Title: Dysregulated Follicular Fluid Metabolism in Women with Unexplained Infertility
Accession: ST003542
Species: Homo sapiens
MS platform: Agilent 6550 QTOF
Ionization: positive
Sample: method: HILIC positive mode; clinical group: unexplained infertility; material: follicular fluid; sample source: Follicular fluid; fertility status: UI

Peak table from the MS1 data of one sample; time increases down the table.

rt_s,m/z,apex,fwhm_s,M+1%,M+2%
153,592.464,1.8e3,47,-,-
157,550.380,5.3e3,79,-,-
157,582.291,2.6e3,61,-,-
157,483.291,1.7e3,13,-,-
157,503.325,1.6e3,29,-,-
157,636.338,1.6e3,32,-,-
157,830.687,1.3e3,37,-,-
160,507.359,3.9e3,70,-,-
160,552.396,2.9e3,80,-,-
160,899.650,2.4e3,24,-,-
160,840.560,1.8e3,43,-,-
163,590.318,2.6e3,78,-,-
166,871.621,3.7e3,27,58,-
166,897.631,2.7e3,37,-,-
166,644.475,2.1e3,23,-,-
166,895.619,2.1e3,20,-,-
166,923.649,1.5e3,13,-,-
170,609.391,5.1e3,27,-,-
170,598.344,3.1e3,26,-,-
173,558.291,6.5e3,70,32,-
173,599.372,2.1e3,30,-,-
173,540.492,2.0e3,13,-,-
176,533.336,2.2e3,149,-,-
176,512.356,2.1e3,53,-,-
176,268.261,2.0e3,17,-,-
176,232.074,2.0e3,33,-,-
176,561.308,1.8e3,37,-,-
180,543.328,7.1e3,104,-,-
180,776.571,6.8e3,34,47,-
180,774.564,5.8e3,20,42,-
180,567.321,2.7e3,85,-,-
180,250.082,2.5e3,23,-,-
180,564.340,2.2e3,44,-,-
180,419.229,1.7e3,30,-,-
183,487.276,2.6e3,68,-,-
183,989.647,1.8e3,20,-,-
183,652.408,1.8e3,82,-,-
183,666.451,1.7e3,40,-,-
183,552.347,1.6e3,43,-,-
187,592.249,2.5e3,67,-,-
187,532.332,2.1e3,51,-,-
187,537.299,2.1e3,53,-,-
190,717.410,2.4e3,64,-,-
190,448.339,2.3e3,17,-,-
190,844.645,1.9e3,14,-,-
190,491.292,1.9e3,38,-,-
193,619.484,3.6e3,93,-,-
193,428.369,3.0e3,21,-,-
193,545.282,2.1e3,85,-,-
193,243.285,1.9e3,125,-,-
197,422.323,3.0e3,24,-,-
197,377.138,2.4e3,100,-,-
197,437.237,2.0e3,85,-,-
200,716.409,3.3e3,93,-,-
200,604.307,3.1e3,89,-,-
200,369.425,2.0e3,138,-,-
204,358.292,4.4e3,31,-,-
204,714.395,3.8e3,89,47,-
204,555.389,2.7e3,39,-,-
204,877.795,2.1e3,63,-,-
204,100.111,2.1e3,52,-,-
204,419.192,2.0e3,110,-,-
204,243.140,1.7e3,18,-,-
207,137.043,2.5e3,24,-,-
207,198.122,2.0e3,78,-,-
207,142.123,1.9e3,24,-,-
207,636.230,1.9e3,18,-,-
207,851.779,1.8e3,49,-,-
211,372.183,3.6e3,125,-,-
211,155.081,3.2e3,97,-,-
211,241.164,2.7e3,110,-,-
211,344.311,2.6e3,44,-,-
211,634.233,2.5e3,58,-,-
211,469.386,2.4e3,42,-,-
211,229.163,2.4e3,93,-,-
211,271.221,2.1e3,68,-,-
211,590.452,2.1e3,38,-,-
214,516.418,4.5e3,79,-,-
214,356.278,3.8e3,62,-,-
214,284.132,3.3e3,91,-,-
214,423.169,2.8e3,52,-,-
214,326.174,2.4e3,93,-,-
214,111.090,2.1e3,42,-,-
214,447.342,2.1e3,35,-,-
214,127.104,2.1e3,66,-,-
214,284.170,2.0e3,52,-,-
214,262.236,1.8e3,31,-,-
218,532.430,4.4e3,49,-,-
218,231.143,3.4e3,82,-,-
218,140.080,3.2e3,79,-,-
218,112.086,2.7e3,72,-,-
218,540.530,2.5e3,114,-,-
218,628.544,2.2e3,49,-,-
218,313.271,2.1e3,96,-,-
218,131.014,2.1e3,25,-,-
218,344.224,2.0e3,79,-,-
218,280.177,1.9e3,24,-,-
218,902.806,1.8e3,28,-,-
221,149.023,6.1e3,79,-,-
221,309.145,5.3e3,88,-,-
221,201.100,4.3e3,108,-,-
221,251.033,4.2e3,55,-,-
221,186.123,3.1e3,78,-,-
221,553.384,3.0e3,109,-,-
221,898.774,3.0e3,86,-,-
221,341.302,2.9e3,25,-,-
221,250.078,2.7e3,49,-,-
221,684.604,2.6e3,52,-,-
221,112.049,2.3e3,18,-,-
221,168.111,2.3e3,82,-,-
221,444.328,2.2e3,158,-,-
221,284.205,2.2e3,90,-,-
221,900.790,2.0e3,59,-,-
221,587.543,1.9e3,42,-,-
221,488.388,1.9e3,45,-,-
224,124.085,7.1e3,85,-,-
224,137.025,6.0e3,69,-,-
224,177.056,6.0e3,52,-,-
224,295.129,5.5e3,118,-,-
224,485.285,5.5e3,101,-,-
224,111.043,5.4e3,95,-,-
224,595.584,4.0e3,66,-,-
224,593.592,3.5e3,123,-,-
224,191.072,3.4e3,66,-,-
224,425.204,3.2e3,93,-,-
224,617.469,3.0e3,80,-,-
224,225.132,3.0e3,100,-,-
224,184.106,3.0e3,79,-,-
224,128.117,2.9e3,68,-,-
224,419.312,2.8e3,63,-,-
224,512.498,2.6e3,114,-,-
224,209.138,2.4e3,80,-,-
224,134.070,2.4e3,113,-,-
224,130.158,2.3e3,49,-,-
224,326.375,2.3e3,182,-,-
224,540.441,2.2e3,135,-,-
224,281.141,2.1e3,25,-,-
224,188.137,2.1e3,42,-,-
224,127.121,1.9e3,27,-,-
229,262.069,5.4e3,69,-,-
229,174.122,5.0e3,75,-,-
229,340.246,4.6e3,35,-,-
229,680.473,4.5e3,69,70,-
229,143.080,4.2e3,85,-,-
229,218.208,3.8e3,120,-,-
229,427.299,3.0e3,93,-,-
229,276.104,2.6e3,75,-,-
229,822.745,2.3e3,49,-,-
229,438.375,2.3e3,56,-,-
229,227.173,2.3e3,102,-,-
229,559.511,2.2e3,69,-,-
229,116.999,2.2e3,35,-,-
229,186.220,2.2e3,56,-,-
229,330.146,2.2e3,91,-,-
229,563.422,2.1e3,59,-,-
229,136.061,2.0e3,39,-,-
229,430.239,1.9e3,73,-,-
229,398.198,1.8e3,25,-,-
232,212.094,6.3e3,72,-,-
232,532.397,6.1e3,85,-,-
232,160.106,6.0e3,79,-,-
232,432.234,5.7e3,72,37,-
232,218.083,4.6e3,85,-,-
232,623.614,3.9e3,66,-,-
232,272.256,3.4e3,91,-,-
232,521.414,2.9e3,33,-,-
232,311.160,2.9e3,103,-,-
232,455.115,2.7e3,28,-,-
232,596.588,2.7e3,62,-,-
232,656.574,2.6e3,66,-,-
232,125.070,2.4e3,59,-,-
232,328.246,2.4e3,21,-,-
232,533.389,2.1e3,123,-,-
232,253.163,1.9e3,28,-,-
232,353.191,1.9e3,56,-,-
232,383.316,1.9e3,31,-,-
236,515.408,5.4e3,75,-,-
236,355.281,5.4e3,123,-,-
236,114.101,5.1e3,72,-,-
236,166.071,4.9e3,34,-,-
236,589.454,3.9e3,72,-,-
236,537.391,3.1e3,78,-,-
236,573.319,2.9e3,45,-,-
236,685.429,2.9e3,95,-,-
236,258.276,2.8e3,92,-,-
236,615.453,2.6e3,86,-,-
236,127.085,2.5e3,95,-,-
236,211.117,2.4e3,85,-,-
236,100.075,2.4e3,109,-,-
236,515.317,2.4e3,47,-,-
239,380.182,5.9e3,88,-,-
239,366.167,5.2e3,87,-,-
239,391.281,3.5e3,85,-,-
239,601.350,3.0e3,55,-,-
239,451.219,2.6e3,74,-,-
239,144.101,2.6e3,104,-,-
239,166.095,2.4e3,41,-,-
239,246.077,2.2e3,52,-,-
239,139.049,2.2e3,28,-,-
239,212.156,2.1e3,74,-,-
